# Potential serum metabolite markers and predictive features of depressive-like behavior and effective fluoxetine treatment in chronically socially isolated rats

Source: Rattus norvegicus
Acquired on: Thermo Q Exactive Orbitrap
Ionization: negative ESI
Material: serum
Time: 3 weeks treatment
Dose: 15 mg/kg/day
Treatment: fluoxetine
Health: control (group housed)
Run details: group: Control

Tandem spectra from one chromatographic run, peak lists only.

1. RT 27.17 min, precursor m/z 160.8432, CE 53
> 50 %: 160.8433
≤ 10 %: 53.0787 69.0426 102.8571

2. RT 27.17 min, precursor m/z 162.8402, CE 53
> 50 %: 162.8403
≤ 10 %: 58.9051 60.5275 75.0835 132.7472

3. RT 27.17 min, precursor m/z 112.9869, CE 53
> 50 %: 68.9958
≤ 10 %: 72.0543 90.9532 106.1058 112.9871

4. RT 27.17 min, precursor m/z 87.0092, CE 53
> 50 %: 87.0093
10–50 %: 51.9686 63.6606 70.5860 72.6740 73.7828 79.4327 80.6782

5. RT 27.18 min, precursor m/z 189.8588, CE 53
> 50 %: 61.9883 143.8663 161.8770
≤ 10 %: 59.8965 62.9938 67.9459 189.8590

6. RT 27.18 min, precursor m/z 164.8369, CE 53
> 50 %: 164.8371
≤ 10 %: 63.8982 91.9731 121.1387

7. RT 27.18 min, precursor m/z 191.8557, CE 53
> 50 %: 61.9883 81.0295 145.8633 163.8740
10–50 %: 72.0669 76.0851 77.0876 78.9694 142.9397

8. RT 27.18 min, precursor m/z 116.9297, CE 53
> 50 %: 99.9268 116.9300
10–50 %: 71.0508 73.0297

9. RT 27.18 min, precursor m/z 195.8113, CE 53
> 50 %: 160.8434
10–50 %: 68.0218 91.9744 152.1375

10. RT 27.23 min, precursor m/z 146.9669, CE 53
> 50 %: 61.9883
≤ 10 %: 89.0250

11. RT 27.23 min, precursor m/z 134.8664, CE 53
> 50 %: 134.8668
10–50 %: 61.7183 68.8819 123.1970

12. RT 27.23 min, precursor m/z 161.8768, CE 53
> 50 %: 143.8664 161.8767
10–50 %: 50.7326 54.6374 59.7743 62.7485 67.9953 75.7857 80.8343

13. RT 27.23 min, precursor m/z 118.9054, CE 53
> 50 %: 68.3980 68.7012 87.1574 100.3032

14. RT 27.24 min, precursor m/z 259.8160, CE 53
> 50 %: 58.3221 60.1106 66.9502 101.8015 126.8816 139.2126 161.7294 176.7113

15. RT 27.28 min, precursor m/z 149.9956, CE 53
> 50 %: 53.7594 77.6746 96.3027 106.0064 107.6587 132.5574 149.9957
10–50 %: 50.8950

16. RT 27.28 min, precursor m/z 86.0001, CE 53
> 50 %: 86.0002
10–50 %: 72.0931 74.9607

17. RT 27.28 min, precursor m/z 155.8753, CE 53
> 50 %: 57.9755
10–50 %: 54.7562 71.5980 89.6533 90.8250 155.8755

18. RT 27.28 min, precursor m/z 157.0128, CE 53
> 50 %: 89.0252
10–50 %: 52.6270 52.6815 54.6640 60.7859 69.1256 76.6815 139.8303

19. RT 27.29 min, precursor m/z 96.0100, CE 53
> 50 %: 68.0142
10–50 %: 50.0033 50.9165 60.2966

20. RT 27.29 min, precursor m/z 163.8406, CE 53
> 50 %: 66.0098
10–50 %: 62.4416 109.4623 126.3841

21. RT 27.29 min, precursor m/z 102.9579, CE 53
> 50 %: 57.0345 59.0138 87.6838 88.3278
10–50 %: 54.6258

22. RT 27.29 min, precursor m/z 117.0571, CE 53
> 50 %: 99.9269
10–50 %: 51.5639 54.6802 56.6816 73.0299

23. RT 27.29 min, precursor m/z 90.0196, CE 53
> 50 %: 65.9403 67.5845 73.6531 75.2977

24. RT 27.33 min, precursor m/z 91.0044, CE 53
> 50 %: 83.8178

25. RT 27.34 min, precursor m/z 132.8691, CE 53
> 50 %: 132.8690
10–50 %: 73.0945 119.7467 121.7046

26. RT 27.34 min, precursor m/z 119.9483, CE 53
> 50 %: 61.9883
≤ 10 %: 51.6904 53.2921 53.8877 57.5567 57.5777 73.3338 79.8685 81.6858

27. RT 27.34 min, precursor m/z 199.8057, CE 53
> 50 %: 54.5664 56.5153 66.6066 73.9911 78.0575 90.3113 108.9655 130.6954 188.6088

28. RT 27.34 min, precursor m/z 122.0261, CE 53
> 50 %: 61.9882 75.1353
10–50 %: 72.6661 84.8685

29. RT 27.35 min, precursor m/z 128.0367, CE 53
> 50 %: 93.7821 117.9341

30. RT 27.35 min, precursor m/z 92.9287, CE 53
> 50 %: 61.3468 65.0147 73.4540 78.8296
10–50 %: 52.4942
